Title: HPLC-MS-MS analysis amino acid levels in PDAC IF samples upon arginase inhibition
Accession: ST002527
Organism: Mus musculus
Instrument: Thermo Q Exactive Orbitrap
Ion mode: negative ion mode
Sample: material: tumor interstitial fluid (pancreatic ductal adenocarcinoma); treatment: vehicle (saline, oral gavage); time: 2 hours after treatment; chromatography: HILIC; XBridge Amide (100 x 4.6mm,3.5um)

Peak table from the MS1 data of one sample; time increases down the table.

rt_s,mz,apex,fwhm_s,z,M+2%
447,89.0478,8.5e5,21,-,-
447,263.0408,2.9e5,23,-,-
447,135.0313,1.1e5,14,-,-
447,250.9815,1.1e5,17,-,-
447,228.0642,1.1e5,13,-,-
447,212.0233,8.6e4,9,-,-
447,119.9469,6.6e4,13,-,-
447,145.0870,5.7e4,30,-,-
449,140.9862,2.1e5,9,-,-
449,137.0995,1.8e5,11,-,-
449,192.9587,1.2e5,27,-,-
449,227.0670,6.6e4,10,-,-
449,130.0472,6.3e4,14,-,-
449,166.9840,4.9e4,14,-,-
450,312.1302,1.4e5,16,-,-
450,144.0021,1.3e5,23,-,-
450,285.0939,1.2e5,13,-,-
450,222.0450,1.1e5,10,-,-
450,154.0503,1.0e5,7,-,-
450,125.8999,1.0e5,7,-,-
450,94.9906,9.5e4,34,-,-
450,131.0844,7.5e4,14,-,-
450,216.0312,7.2e4,10,-,-
450,231.0361,7.0e4,27,-,-
450,117.0387,6.7e4,24,-,-
450,132.0383,4.6e4,6,-,-
450,142.0412,3.2e4,20,-,-
452,310.1145,4.1e5,16,1,-
452,283.0783,3.9e5,9,-,-
452,201.0535,3.5e5,10,-,-
452,123.9021,3.0e5,31,-,-
452,222.0982,2.4e5,13,-,-
452,118.9696,1.8e5,30,-,-
452,220.0828,1.6e5,13,-,-
452,227.9903,1.2e5,11,-,-
452,135.9710,1.1e5,50,-,-
452,147.0663,1.1e5,11,-,-
452,203.0507,9.8e4,10,-,-
452,181.0144,8.8e4,11,-,-
452,262.9895,8.8e4,13,-,-
